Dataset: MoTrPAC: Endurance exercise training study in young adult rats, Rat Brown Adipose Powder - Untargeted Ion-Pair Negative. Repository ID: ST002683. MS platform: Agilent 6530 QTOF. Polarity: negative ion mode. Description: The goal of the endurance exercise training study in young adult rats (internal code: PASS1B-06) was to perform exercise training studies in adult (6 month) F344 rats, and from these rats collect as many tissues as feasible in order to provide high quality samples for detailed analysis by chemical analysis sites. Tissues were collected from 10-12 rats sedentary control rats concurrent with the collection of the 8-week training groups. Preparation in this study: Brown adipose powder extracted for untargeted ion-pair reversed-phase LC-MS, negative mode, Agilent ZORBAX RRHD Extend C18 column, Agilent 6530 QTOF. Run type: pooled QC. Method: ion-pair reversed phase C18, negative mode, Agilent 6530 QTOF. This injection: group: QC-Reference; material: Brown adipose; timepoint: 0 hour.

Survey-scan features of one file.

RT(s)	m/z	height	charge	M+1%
410	437.101	1.8e4	1	15
410	263.007	1.8e4	1	14
410	311.072	1.8e4	-	-
410	513.087	1.6e4	1	22
410	515.066	1.3e4	1	21
410	619.112	1.1e4	-	-
410	393.075	1.1e4	1	16
410	449.058	8.7e3	-	-
411	261.029	2.3e4	1	9
411	185.043	2.2e4	1	8
411	218.981	1.1e4	-	-
413	300.048	1.9e4	1	12
414	80.917	1.2e5	-	-
414	78.919	8.7e4	-	-
414	306.076	7.5e4	1	14
414	328.058	2.3e4	1	16
414	132.923	1.8e4	-	-
414	178.844	1.1e4	-	-
414	180.842	1.1e4	-	-
414	346.057	1.0e4	-	-
414	189.041	9.9e3	-	-
414	115.921	9.7e3	-	-
414	160.843	8.5e3	-	-
415	404.044	8.5e3	-	-
416	166.018	1.1e4	-	-
420	316.980	9.6e3	-	-
422	236.972	9.3e3	-	-
424	217.004	5.0e4	-	-
424	398.982	1.3e4	-	-
425	422.998	2.4e4	-	-
426	505.000	1.8e4	1	16
426	498.984	1.4e4	-	-
426	587.003	8.0e3	-	-
427	234.977	2.1e4	-	-
428	340.995	1.6e4	1	13
432	762.028	1.4e4	1	38
433	662.102	4.0e5	1	25
433	540.054	2.1e5	1	20
433	744.104	4.4e4	1	26
433	684.083	3.4e4	1	26
433	993.656	2.5e4	2	81
433	760.074	2.1e4	1	37
433	644.038	1.9e4	1	23
433	562.036	1.9e4	1	23
433	720.056	1.6e4	1	25
433	662.603	1.6e4	-	-
433	1004.647	1.5e4	2	72
433	725.097	1.1e4	1	32
433	747.080	1.0e4	1	32
433	612.070	1.0e4	2	48
433	1015.638	8.0e3	2	75
437	299.007	2.7e4	1	12
439	146.967	2.9e4	-	-
441	219.979	1.1e4	-	-
442	143.992	1.1e4	-	-
452	103.005	7.9e3	-	-
452	355.001	7.9e3	-	-
453	350.110	1.5e4	1	17
453	87.010	1.4e4	-	-
453	171.988	9.5e3	-	-
454	244.999	9.8e3	-	-
454	169.013	7.9e3	-	-
458	374.994	9.1e3	-	-
459	305.024	1.4e4	-	-
460	587.004	8.5e3	1	22
461	463.013	1.6e4	-	-
462	480.985	1.2e4	1	23
463	381.010	2.7e4	1	13
463	422.999	2.6e4	1	15
463	340.996	1.7e4	-	-
463	59.015	1.5e4	-	-
463	296.186	8.6e3	1	19
464	141.018	3.3e4	-	-
464	130.945	2.8e4	1	18
464	214.182	2.0e4	-	-
464	505.001	1.9e4	1	18
464	387.027	1.4e4	1	13
464	416.982	7.9e3	-	-
467	146.967	3.0e4	-	-
467	143.992	1.2e4	-	-
468	219.978	9.2e3	-	-
475	323.029	6.0e4	1	11
475	408.006	1.4e4	1	11
483	347.040	3.0e4	1	14
484	362.051	1.7e4	1	14
495	225.927	9.0e3	-	-
513	346.056	3.8e5	1	12
513	693.119	1.4e5	1	24
513	431.033	4.5e4	1	14
513	715.101	3.3e4	1	29
513	1040.182	2.8e4	1	40
513	428.059	2.4e4	1	16
513	361.074	1.8e4	-	-
513	1062.163	1.7e4	1	40
513	409.051	1.6e4	1	14
513	708.137	1.4e4	1	20
514	445.981	2.3e4	1	24
514	800.078	1.0e4	1	24
514	318.028	8.4e3	1	29
515	516.011	9.8e3	1	14
542	982.992	1.9e5	1	20
542	980.016	9.1e4	1	22
544	611.146	1.1e6	1	25
544	649.092	1.3e4	1	28
545	633.127	1.3e5	1	27
545	655.109	2.4e4	1	28
545	711.069	9.3e3	1	52
547	773.198	8.9e3	1	44
548	554.123	1.8e4	1	23
555	629.135	4.5e4	1	27
560	613.141	1.4e4	1	25
563	587.030	3.3e4	1	20
563	1131.103	1.0e4	1	39
563	672.007	9.9e3	1	28
563	1153.085	9.4e3	1	33
564	565.048	2.4e5	1	17
565	606.075	6.8e5	1	21
565	628.056	8.9e4	1	20
565	1172.129	3.0e4	1	39
565	1194.110	2.3e4	1	40
566	713.034	2.3e4	1	25
566	691.052	1.2e4	1	22
567	798.012	8.1e3	1	29
580	558.064	4.9e4	1	18
580	643.042	9.0e3	1	23
585	402.996	8.2e3	1	13
588	61.989	3.4e4	-	-
588	742.068	1.5e4	1	29
593	664.118	2.5e4	1	26
596	853.051	8.8e3	1	31
596	532.981	8.6e3	1	11
597	426.022	9.0e4	1	13
597	511.000	1.9e4	1	12
633	146.966	2.7e4	-	-
634	408.130	2.5e5	1	22
634	345.134	1.0e5	1	23
634	691.276	5.7e4	1	44
634	61.989	4.3e4	-	-
634	445.060	4.0e4	1	29
634	430.112	3.2e4	1	27
634	515.090	1.7e4	1	26
634	427.137	1.5e4	1	25
634	713.257	1.5e4	1	38
634	600.067	1.1e4	1	26
634	798.236	8.9e3	1	45
634	685.044	8.7e3	1	16
638	410.145	1.6e4	1	17
638	486.876	1.3e4	1	7
639	571.854	1.2e4	1	5
639	225.927	9.1e3	-	-
640	579.027	1.1e4	1	19
640	316.921	1.0e4	-	-
645	784.149	1.4e4	1	32
650	505.988	1.1e4	1	16
672	194.989	1.1e4	-	-
676	61.989	8.2e5	-	-
676	326.194	3.8e5	1	14
677	124.984	2.5e5	-	-
677	115.921	9.4e3	-	-
678	130.944	4.2e4	1	13
678	132.924	1.7e4	-	-
681	486.876	1.7e4	-	-
681	656.831	1.2e4	-	-
681	826.786	8.0e3	-	-
682	316.921	1.8e4	-	-
682	59.014	1.3e4	1	4
682	571.854	1.2e4	-	-
682	401.899	1.1e4	-	-
682	741.809	9.2e3	-	-
684	766.107	8.4e3	1	29
694	372.214	1.8e4	1	21
694	366.266	1.1e4	1	23
695	360.239	1.4e4	1	22
702	212.979	1.3e4	-	-
707	402.298	2.9e4	1	24
707	399.323	2.3e4	1	26
708	339.301	1.0e4	1	26
720	219.978	1.5e4	-	-
720	299.007	9.8e3	1	11
720	222.952	9.1e3	-	-
721	381.010	9.5e3	1	12
722	225.927	2.9e4	-	-
722	217.003	2.0e4	-	-
722	374.993	8.7e3	1	23
748	414.261	1.1e4	1	25
786	143.108	9.1e3	-	-
791	356.171	3.3e4	1	22
791	293.176	2.3e4	1	21
803	619.025	8.0e3	-	-
807	599.261	9.2e3	1	32
808	473.218	3.3e4	1	38
808	514.284	3.1e4	1	32
808	558.328	2.0e4	1	39
810	316.921	9.5e3	-	-
816	447.134	1.0e4	-	-
818	448.174	1.3e4	-	-
820	741.809	1.4e4	-	-
820	1081.718	1.1e4	-	-
821	277.181	7.0e4	1	17
822	826.786	1.5e4	-	-
822	1166.696	8.2e3	-	-
825	537.343	1.0e4	1	34
826	838.543	8.5e3	1	52
827	542.334	9.4e5	1	32
827	539.359	5.2e5	1	35
827	146.966	2.9e4	-	-
827	401.899	1.3e4	-	-
827	1019.703	1.2e4	1	69
831	571.854	1.7e4	-	-
832	656.831	1.6e4	-	-
832	1081.718	1.1e4	-	-
833	486.876	1.5e4	-	-
833	287.121	1.3e4	-	-
834	59.014	2.5e4	-	-
834	367.212	1.9e4	1	29
834	470.262	1.7e4	1	33
834	996.740	1.2e4	-	-
838	130.941	1.1e4	-	-
849	911.722	1.4e4	-	-
850	401.881	1.4e4	-	-
852	470.239	2.0e4	-	-
852	1081.669	1.2e4	1	13
854	826.749	1.5e4	-	-
856	146.960	2.7e4	-	-
857	571.827	1.8e4	-	-
858	656.801	1.7e4	-	-
859	486.854	1.7e4	-	-
863	265.137	9.1e4	1	13
863	529.332	1.5e4	1	34
863	350.111	1.1e4	-	-
866	450.337	1.4e4	1	28
867	561.336	4.6e4	1	35
867	552.064	2.5e4	1	22
867	722.013	1.7e4	1	23
867	806.987	1.4e4	1	25
867	976.940	8.9e3	-	-
868	297.142	4.1e5	1	20
868	382.116	4.6e4	1	19
868	467.090	2.6e4	1	20
868	637.038	2.2e4	1	21
868	891.964	1.1e4	1	36
868	787.219	9.9e3	1	35
868	872.194	9.2e3	1	39
868	617.271	8.5e3	1	47
868	503.361	8.5e3	1	35
872	205.152	2.8e4	1	13
872	388.232	8.1e3	-	-
874	581.314	9.0e3	1	44
876	309.164	1.9e4	1	23
876	905.984	1.1e4	1	30
876	990.961	8.6e3	-	-
878	279.154	9.6e3	-	-
878	505.328	9.1e3	1	27
879	311.160	1.0e6	1	18
879	575.356	1.1e5	1	36
879	301.157	5.0e4	1	23
879	361.176	4.7e4	1	28
879	623.325	2.7e4	1	45
879	651.059	2.5e4	1	24
879	730.281	1.7e4	1	45
879	900.231	1.3e4	1	50
880	396.134	9.2e4	1	22
880	421.215	8.6e4	1	23
880	481.109	4.1e4	1	21
880	566.084	3.2e4	1	20
880	645.306	3.1e4	1	43
880	815.256	1.9e4	1	41
880	736.034	1.9e4	1	25
880	353.190	1.4e4	-	-
880	821.009	1.3e4	1	26
880	393.159	1.1e4	1	26
880	985.208	1.0e4	1	52
880	1070.181	8.6e3	1	43
882	199.166	1.9e4	-	-
883	821.028	1.3e4	-	-
886	619.273	2.8e4	-	-
886	741.791	9.7e3	-	-
889	982.991	2.6e4	-	-
889	544.274	9.5e3	1	39
890	750.072	1.5e4	-	-
891	325.185	7.8e5	-	-
891	386.237	1.7e4	1	27
891	920.027	9.7e3	1	30
892	326.192	2.6e5	-	-
892	589.389	7.4e4	1	38
892	410.162	6.5e4	1	23
892	327.191	5.4e4	1	17
892	293.179	4.9e4	1	17
892	580.117	2.7e4	-	-
892	500.279	2.2e4	1	36
892	651.376	1.5e4	1	38
892	653.301	1.2e4	1	41
892	407.188	9.9e3	1	24
894	581.321	3.6e4	1	31
894	578.347	1.5e4	-	-
894	835.050	1.2e4	-	-
895	495.140	3.5e4	1	20
895	665.095	2.1e4	1	27
895	843.312	1.1e4	1	47
896	673.358	1.5e4	1	48
896	758.335	9.9e3	1	43
896	609.364	8.2e3	1	43
896	928.290	8.0e3	1	48
897	629.320	2.0e4	1	36
897	626.347	8.2e3	1	43
898	868.518	1.7e4	1	43
898	548.319	1.3e4	1	32
898	953.494	8.5e3	1	46
899	605.321	1.9e5	1	32
899	602.347	7.7e4	1	35
899	500.279	3.4e4	1	28
899	690.299	2.9e4	1	29
899	860.253	1.9e4	1	35
899	775.276	1.6e4	1	40
899	945.232	1.3e4	1	35
899	1030.208	7.9e3	1	43
900	718.417	3.5e4	1	48
900	655.421	8.8e3	1	58
901	476.278	1.3e4	1	27
901	543.307	7.9e3	-	-
902	581.321	2.3e5	1	28
902	578.346	9.7e4	1	32
902	666.298	3.8e4	1	27
902	836.253	2.6e4	1	31
902	1100.653	1.1e4	1	63
903	751.276	1.8e4	1	34
903	921.230	1.6e4	1	39
903	1006.209	1.1e4	1	43
903	1091.186	9.0e3	1	30
904	339.200	1.6e5	1	22
904	362.237	2.2e4	1	24
904	603.404	1.5e4	1	37
904	980.016	1.0e4	-	-
905	698.287	1.8e5	1	39
905	695.312	1.4e5	1	37
905	337.205	1.6e4	1	18
905	424.178	1.6e4	-	-
905	251.201	1.4e4	1	20
906	594.132	9.5e3	1	23
906	509.155	9.3e3	-	-
906	679.110	8.2e3	-	-
907	307.195	1.0e4	1	14
908	595.385	1.8e4	1	35
909	557.321	8.7e4	1	28
909	554.346	3.7e4	1	29
909	642.298	1.6e4	1	29
909	727.276	1.3e4	1	32
909	812.253	1.2e4	1	36
909	897.230	1.0e4	-	-
909	982.209	8.0e3	-	-
910	388.253	2.5e4	1	26
910	522.284	1.5e4	1	38
910	401.899	1.0e4	-	-
911	381.232	1.2e4	1	22
911	741.809	1.1e4	-	-
912	656.831	1.2e4	-	-
912	911.764	8.8e3	-	-
914	301.217	8.9e4	1	23
914	527.337	2.0e4	-	-
914	524.318	1.8e4	1	30
914	255.233	1.4e4	1	14
914	571.854	1.3e4	-	-
914	607.336	1.3e4	1	32
914	486.876	1.2e4	-	-
914	549.320	1.0e4	1	26
914	826.786	9.6e3	-	-
914	386.195	8.3e3	1	31
915	544.327	2.9e4	1	36
915	583.336	2.2e4	1	33
915	478.294	8.0e3	-	-
915	546.299	8.0e3	1	34
917	362.195	3.4e4	1	18
918	277.218	5.2e5	1	21
918	772.550	7.1e4	1	47
918	359.221	3.0e4	1	19
918	452.279	3.0e4	1	29
918	555.442	1.4e4	1	39
918	577.424	1.0e4	1	44
919	557.322	6.4e5	1	27
919	554.347	3.8e5	1	31
919	1052.654	8.4e4	1	57
919	146.966	6.1e4	-	-
919	1137.631	3.5e4	1	60
919	727.276	2.9e4	1	28
919	639.324	1.9e4	1	38
919	636.349	1.7e4	1	29
919	1049.679	1.1e4	1	51
919	480.309	8.7e3	-	-
920	227.202	2.0e5	1	16
920	642.299	7.1e4	1	27
920	722.534	2.4e4	1	44
920	309.205	1.5e4	1	25
921	812.254	3.8e4	1	29
921	897.231	2.4e4	1	32
922	982.209	1.8e4	1	27
922	550.335	1.4e4	1	41
922	1067.186	1.2e4	1	33
922	413.291	9.0e3	-	-
922	1152.164	8.5e3	1	35
923	321.210	1.0e4	-	-
